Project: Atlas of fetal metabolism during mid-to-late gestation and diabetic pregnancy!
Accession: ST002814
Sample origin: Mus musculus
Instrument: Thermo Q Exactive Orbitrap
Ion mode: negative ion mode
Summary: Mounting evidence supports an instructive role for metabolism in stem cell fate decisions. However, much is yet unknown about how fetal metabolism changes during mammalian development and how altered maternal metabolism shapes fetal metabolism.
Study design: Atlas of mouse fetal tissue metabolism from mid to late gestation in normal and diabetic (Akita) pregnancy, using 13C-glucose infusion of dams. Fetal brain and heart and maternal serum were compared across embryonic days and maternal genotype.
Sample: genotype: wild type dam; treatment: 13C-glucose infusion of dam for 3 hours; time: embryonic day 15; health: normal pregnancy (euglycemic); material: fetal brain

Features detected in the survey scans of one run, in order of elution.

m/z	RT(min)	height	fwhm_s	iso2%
311.1678	9.11	3.5e4	35	-
194.9272	9.11	3.5e4	13	-
232.9017	9.11	3.4e4	25	-
141.0172	9.11	3.4e4	38	-
136.0400	9.11	3.3e4	19	-
428.8553	9.11	3.3e4	12	-
219.0351	9.11	3.1e4	22	-
206.0659	9.11	3.0e4	12	-
114.9696	9.11	2.8e4	19	-
458.8516	9.11	2.8e4	25	-
601.9862	9.11	2.8e4	19	-
351.0365	9.11	2.5e4	13	-
632.7795	9.11	2.3e4	16	-
352.8892	9.17	2.2e5	25	-
236.9019	9.17	2.0e5	25	-
192.0501	9.17	1.8e5	16	-
299.0141	9.17	1.8e5	25	-
195.0184	9.17	1.7e5	29	-
179.1189	9.17	1.5e5	19	-
133.0198	9.17	1.4e5	22	-
265.0423	9.17	1.3e5	25	-
316.9532	9.17	1.2e5	16	-
390.0190	9.17	1.2e5	13	-
363.0185	9.17	1.2e5	19	-
133.0338	9.17	1.1e5	22	-
274.0247	9.17	1.1e5	16	-
96.9799	9.17	1.1e5	25	-
396.9906	9.17	1.1e5	22	-
374.9466	9.17	1.0e5	16	-
278.0303	9.17	9.6e4	13	-
314.8795	9.17	9.3e4	22	-
364.9436	9.17	9.2e4	13	-
194.8705	9.17	8.3e4	12	-
194.9774	9.17	7.8e4	13	-
201.0369	9.17	7.3e4	25	-
263.0368	9.17	6.9e4	25	-
367.1040	9.17	6.9e4	19	-
272.9232	9.17	6.4e4	29	-
198.9167	9.17	6.4e4	32	-
394.8449	9.17	6.1e4	25	-
284.0218	9.17	5.5e4	16	-
256.9095	9.17	5.2e4	19	-
72.0157	9.17	5.1e4	19	-
252.9236	9.17	4.8e4	32	-
406.0318	9.17	4.8e4	44	-
404.0516	9.17	4.7e4	35	-
72.9916	9.17	4.4e4	32	-
176.9971	9.17	4.4e4	16	-
308.9912	9.17	4.2e4	13	-
225.0607	9.17	4.1e4	16	-
386.9711	9.17	3.4e4	19	-
166.0213	9.17	2.8e4	149	-
292.0425	9.22	2.1e5	19	-
134.0570	9.22	2.1e5	13	-
269.9772	9.22	1.7e5	13	-
293.0458	9.22	1.5e5	16	-
394.0662	9.22	1.3e5	19	-
308.0566	9.22	1.2e5	38	-
312.9766	9.22	9.9e4	25	-
96.9419	9.22	9.5e4	29	-
484.9854	9.22	9.0e4	16	-
391.0223	9.22	8.4e4	16	-
402.9673	9.22	8.0e4	29	-
480.9814	9.22	7.7e4	16	-
294.0475	9.22	7.5e4	25	-
303.0114	9.22	7.1e4	13	-
410.9530	9.22	6.9e4	16	-
268.9736	9.22	5.6e4	13	-
355.0094	9.22	5.6e4	25	-
534.8032	9.22	4.9e4	22	-
232.9786	9.22	4.3e4	35	-
182.9958	9.22	4.0e4	86	-
378.8856	9.22	4.0e4	16	-
136.9482	9.22	4.0e4	35	-
392.0245	9.22	3.9e4	22	-
362.9956	9.22	3.7e4	19	-
380.0216	9.27	1.6e5	16	-
319.0428	9.27	1.4e5	22	-
350.0241	9.27	1.2e5	19	-
535.0354	9.27	1.1e5	19	-
146.0081	9.27	9.9e4	16	-
348.0244	9.27	7.2e4	19	-
336.8864	9.27	6.9e4	25	-
351.0273	9.27	6.6e4	19	-
434.8628	9.27	6.4e4	25	-
417.0194	9.27	5.1e4	13	-
135.0326	9.27	4.5e4	48	-
532.8400	9.27	4.1e4	25	-
207.0221	9.27	3.6e4	22	-
356.8606	9.27	3.4e4	25	-
272.9470	9.27	3.2e4	25	-
236.9871	9.27	2.7e4	16	-
270.0282	9.27	2.7e4	79	-
252.9723	9.27	2.6e4	16	-
137.9802	9.27	2.3e4	19	-
242.0332	9.33	2.2e5	22	-
182.8983	9.33	1.2e5	35	-
134.9863	9.33	1.1e5	22	-
182.0116	9.33	8.2e4	22	-
135.0339	9.33	6.8e4	38	-
426.9128	9.33	5.9e4	19	-
497.0535	9.33	4.4e4	13	-
425.0374	9.33	4.4e4	13	-
304.9814	9.33	4.3e4	29	-
454.8372	9.33	4.0e4	22	-
120.5120	9.33	3.5e4	16	-
522.0387	9.33	3.3e4	19	-
226.0019	9.33	3.1e4	22	-
94.9547	9.33	2.7e4	81	-
321.0491	9.33	2.4e4	16	-
289.1147	9.38	1.9e5	19	-
422.0250	9.38	1.8e5	16	-
365.9891	9.38	1.6e5	19	-
346.9467	9.38	1.1e5	32	-
152.9849	9.38	7.9e4	35	-
207.0918	9.38	7.8e4	26	-
326.9728	9.38	7.3e4	13	-
328.9363	9.38	7.2e4	29	-
290.1182	9.38	7.1e4	16	-
368.9990	9.38	6.6e4	16	-
390.9536	9.38	6.2e4	35	-
206.9801	9.38	5.9e4	22	-
207.0037	9.38	5.8e4	22	-
207.0451	9.38	5.6e4	32	-
228.9957	9.38	5.0e4	16	-
291.1214	9.38	4.8e4	13	-
663.0236	9.38	3.5e4	26	-
284.5279	9.38	3.0e4	13	-
95.0037	9.38	2.8e4	58	-
184.0005	9.38	2.2e4	16	-
282.0197	9.43	1.8e5	19	-
425.0796	9.43	1.6e5	19	-
79.9556	9.43	8.9e4	26	-
195.9175	9.43	8.4e4	29	-
283.5247	9.43	8.3e4	16	-
283.0228	9.43	7.6e4	19	-
285.0297	9.43	7.2e4	16	-
491.0449	9.43	5.6e4	13	-
195.9996	9.43	5.4e4	16	-
364.9572	9.43	3.7e4	29	-
665.2134	9.43	3.4e4	22	-
392.9906	9.49	1.3e5	13	-
182.9881	9.49	1.0e5	26	-
176.0188	9.49	9.2e4	22	-
723.9105	9.49	6.5e4	22	-
196.9901	9.49	5.7e4	19	-
104.0339	9.49	4.0e4	32	-
97.4910	9.49	3.9e4	13	-
403.9220	9.49	3.9e4	16	-
106.9794	9.49	3.7e4	22	-
217.9729	9.49	3.0e4	13	-
139.0134	9.49	2.9e4	13	-
149.9853	9.49	2.8e4	16	-
183.0033	9.49	2.4e4	29	-
625.9339	9.54	1.5e5	22	20
371.9453	9.54	1.1e5	22	-
180.5205	9.54	9.4e4	16	-
460.0263	9.54	7.7e4	22	-
276.9801	9.54	7.0e4	22	-
536.0672	9.54	6.5e4	16	-
369.9562	9.54	6.1e4	22	-
196.0006	9.54	5.9e4	16	-
449.0323	9.54	5.9e4	19	-
353.9350	9.54	4.9e4	19	-
338.9879	9.54	4.8e4	32	-
388.0187	9.54	4.1e4	16	-
178.9021	9.54	4.0e4	51	-
701.9404	9.54	3.5e4	16	-
869.0436	9.54	3.0e4	13	-
124.0204	9.54	2.7e4	16	-
442.9736	9.54	2.5e4	19	-
126.4976	9.54	2.4e4	16	-
500.9707	9.59	2.3e5	19	-
264.4728	9.59	2.2e5	19	-
516.9714	9.59	1.8e5	16	-
252.4899	9.59	1.8e5	22	-
456.0207	9.59	1.3e5	16	-
511.0030	9.59	1.1e5	22	-
408.0108	9.59	9.6e4	19	-
135.0447	9.59	8.1e4	35	-
543.9330	9.59	8.1e4	26	-
323.0277	9.59	7.6e4	19	-
200.9927	9.59	6.7e4	16	-
545.9665	9.59	6.2e4	22	-
565.9592	9.59	6.1e4	16	-
284.9775	9.59	5.5e4	22	-
570.9616	9.59	5.4e4	22	-
465.4746	9.59	5.3e4	13	-
365.0598	9.59	5.0e4	16	-
576.9471	9.59	4.1e4	16	-
542.9269	9.59	3.4e4	13	-
532.9729	9.59	3.3e4	16	-
524.9596	9.59	3.0e4	16	-
748.0535	9.59	3.0e4	19	-
384.0320	9.59	2.9e4	26	-
645.9209	9.59	2.8e4	23	-
312.4630	9.59	2.8e4	26	-
264.9798	9.59	2.5e4	19	-
909.9888	9.59	2.4e4	13	-
429.0306	9.59	2.2e4	23	-
